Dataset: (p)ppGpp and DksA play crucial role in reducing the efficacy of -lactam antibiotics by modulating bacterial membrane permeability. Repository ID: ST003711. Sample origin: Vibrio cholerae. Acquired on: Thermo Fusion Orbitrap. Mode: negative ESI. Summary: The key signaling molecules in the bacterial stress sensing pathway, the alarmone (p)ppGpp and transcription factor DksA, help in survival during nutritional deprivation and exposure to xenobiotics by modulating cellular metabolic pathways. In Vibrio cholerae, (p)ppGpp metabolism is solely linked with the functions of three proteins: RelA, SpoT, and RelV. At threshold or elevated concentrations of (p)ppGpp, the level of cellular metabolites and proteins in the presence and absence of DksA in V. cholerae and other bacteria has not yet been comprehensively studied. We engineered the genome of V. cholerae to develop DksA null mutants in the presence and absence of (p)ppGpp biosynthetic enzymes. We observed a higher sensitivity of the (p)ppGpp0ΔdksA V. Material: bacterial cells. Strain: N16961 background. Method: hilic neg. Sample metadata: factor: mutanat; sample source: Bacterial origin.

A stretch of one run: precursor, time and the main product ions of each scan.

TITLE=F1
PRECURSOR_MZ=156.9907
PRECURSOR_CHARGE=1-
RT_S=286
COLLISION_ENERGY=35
"m/z","relative abundance"
"59.014","100"

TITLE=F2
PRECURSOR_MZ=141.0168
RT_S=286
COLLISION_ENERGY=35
"m/z","relative abundance"
"59.013","100"

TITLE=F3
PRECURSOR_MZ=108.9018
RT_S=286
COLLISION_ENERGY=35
"m/z","relative abundance"
"51.684","100"
"58.050","97"
"57.752","95"
"106.878","93"

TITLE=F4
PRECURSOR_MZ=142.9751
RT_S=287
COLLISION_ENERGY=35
"m/z","relative abundance"
"59.013","100"

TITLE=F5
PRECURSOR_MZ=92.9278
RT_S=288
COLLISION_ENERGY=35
"m/z","relative abundance"
"65.014","100"
"87.466","55"
"75.683","54"
"74.436","51"

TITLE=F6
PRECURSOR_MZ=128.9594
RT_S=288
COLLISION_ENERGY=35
"m/z","relative abundance"
"76.472","100"
"53.558","92"
"120.554","80"
"85.425","80"
"118.702","76"
"89.309","75"
"59.268","75"
"114.281","74"
"99.367","70"
"54.526","69"
"64.752","67"
"64.520","67"
"65.061","66"
"53.560","66"

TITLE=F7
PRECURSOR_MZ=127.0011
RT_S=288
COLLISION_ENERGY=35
"m/z","relative abundance"
"59.014","100"
"71.895","10"
"50.043","10"
"97.086","10"
"115.871","9"
"59.986","9"

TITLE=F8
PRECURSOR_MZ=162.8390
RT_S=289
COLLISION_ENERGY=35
"m/z","relative abundance"
"162.838","100"
"85.020","21"
"106.038","19"
"101.119","18"

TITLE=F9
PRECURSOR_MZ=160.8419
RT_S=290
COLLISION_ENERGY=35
"m/z","relative abundance"
"160.841","100"
"59.013","39"
"130.370","22"
"73.406","21"
"92.293","20"
"51.340","19"
"141.266","18"
"55.699","18"
"77.193","17"

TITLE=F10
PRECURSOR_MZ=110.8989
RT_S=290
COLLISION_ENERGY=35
"m/z","relative abundance"
"53.472","100"
"73.254","95"
"100.281","92"
"95.094","82"

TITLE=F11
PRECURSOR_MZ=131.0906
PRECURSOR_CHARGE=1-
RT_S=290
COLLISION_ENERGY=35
"m/z","relative abundance"
"131.090","100"
"121.268","29"
"84.713","29"
"92.399","27"
"86.659","26"
"75.288","26"
"56.852","26"

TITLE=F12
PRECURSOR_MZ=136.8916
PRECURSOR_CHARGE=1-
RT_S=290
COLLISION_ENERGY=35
"m/z","relative abundance"
"136.891","100"
"99.925","20"
"93.034","17"
"93.045","12"
"52.939","8"
"100.053","8"

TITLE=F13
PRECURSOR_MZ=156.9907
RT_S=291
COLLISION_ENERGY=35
"m/z","relative abundance"
"59.014","100"

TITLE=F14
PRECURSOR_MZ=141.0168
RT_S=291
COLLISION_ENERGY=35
"m/z","relative abundance"
"59.013","100"

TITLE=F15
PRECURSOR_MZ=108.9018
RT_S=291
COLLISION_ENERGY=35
"m/z","relative abundance"
"74.119","100"
"57.388","99"
"51.379","96"
"68.152","96"
"51.372","94"
"104.879","86"
"78.777","83"
"55.356","80"
"71.190","80"
"55.328","80"
"100.695","78"

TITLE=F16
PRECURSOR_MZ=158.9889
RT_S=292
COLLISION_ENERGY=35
"m/z","relative abundance"
"59.014","100"
"61.018","6"
"60.017","3"
"50.013","2"
"66.961","2"
"55.050","2"

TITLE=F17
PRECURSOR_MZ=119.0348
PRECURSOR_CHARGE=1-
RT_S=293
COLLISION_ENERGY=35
"m/z","relative abundance"
"59.014","100"

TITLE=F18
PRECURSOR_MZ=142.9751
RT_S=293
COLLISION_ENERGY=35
"m/z","relative abundance"
"59.014","100"

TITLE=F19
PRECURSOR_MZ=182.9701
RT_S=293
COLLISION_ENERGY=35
"m/z","relative abundance"
"108.901","100"
"92.046","30"
"53.527","30"

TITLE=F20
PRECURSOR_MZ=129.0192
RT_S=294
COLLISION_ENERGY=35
"m/z","relative abundance"
"70.082","100"
"57.923","100"
"61.952","98"

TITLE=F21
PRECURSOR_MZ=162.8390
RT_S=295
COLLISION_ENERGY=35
"m/z","relative abundance"
"162.838","100"
"61.988","20"
"101.910","18"
"66.985","18"

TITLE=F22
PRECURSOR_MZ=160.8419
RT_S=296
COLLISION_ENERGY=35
"m/z","relative abundance"
"160.841","100"
"59.013","51"
"150.001","33"
"149.978","31"
"87.008","27"
"150.009","25"
"149.971","23"
"55.998","23"
"149.985","21"
"112.013","20"

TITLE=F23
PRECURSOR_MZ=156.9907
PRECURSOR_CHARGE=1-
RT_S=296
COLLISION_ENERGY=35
"m/z","relative abundance"
"59.013","100"

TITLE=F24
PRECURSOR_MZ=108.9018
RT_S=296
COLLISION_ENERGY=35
"m/z","relative abundance"
"65.731","100"
"54.058","98"
"106.644","96"
"94.488","96"
"90.190","94"
"69.785","88"
"53.452","85"

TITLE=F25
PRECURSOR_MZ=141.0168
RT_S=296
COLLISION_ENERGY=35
"m/z","relative abundance"
"59.014","100"

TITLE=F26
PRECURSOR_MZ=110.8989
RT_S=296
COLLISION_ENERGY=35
"m/z","relative abundance"
"66.853","100"
"51.239","91"
"77.181","88"
"67.005","88"
"52.107","86"
"51.228","80"
"69.823","80"
"56.694","78"
"78.404","78"
"91.173","77"
"87.627","75"
"90.339","73"

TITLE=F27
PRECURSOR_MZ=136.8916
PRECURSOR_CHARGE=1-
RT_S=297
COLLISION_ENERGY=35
"m/z","relative abundance"
"136.891","100"
"99.925","52"
"93.034","33"
"114.882","24"
"93.045","24"
"52.918","21"
"117.002","20"

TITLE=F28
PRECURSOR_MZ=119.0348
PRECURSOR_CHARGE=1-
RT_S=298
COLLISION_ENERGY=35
"m/z","relative abundance"
"59.014","100"

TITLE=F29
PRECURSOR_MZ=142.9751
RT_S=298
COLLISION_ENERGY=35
"m/z","relative abundance"
"59.014","100"

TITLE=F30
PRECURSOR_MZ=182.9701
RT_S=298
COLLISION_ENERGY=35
"m/z","relative abundance"
"108.901","100"
"62.448","46"
"82.358","44"
"51.554","43"
"55.779","38"
"58.991","37"
"72.781","37"
"59.747","36"
"141.374","35"
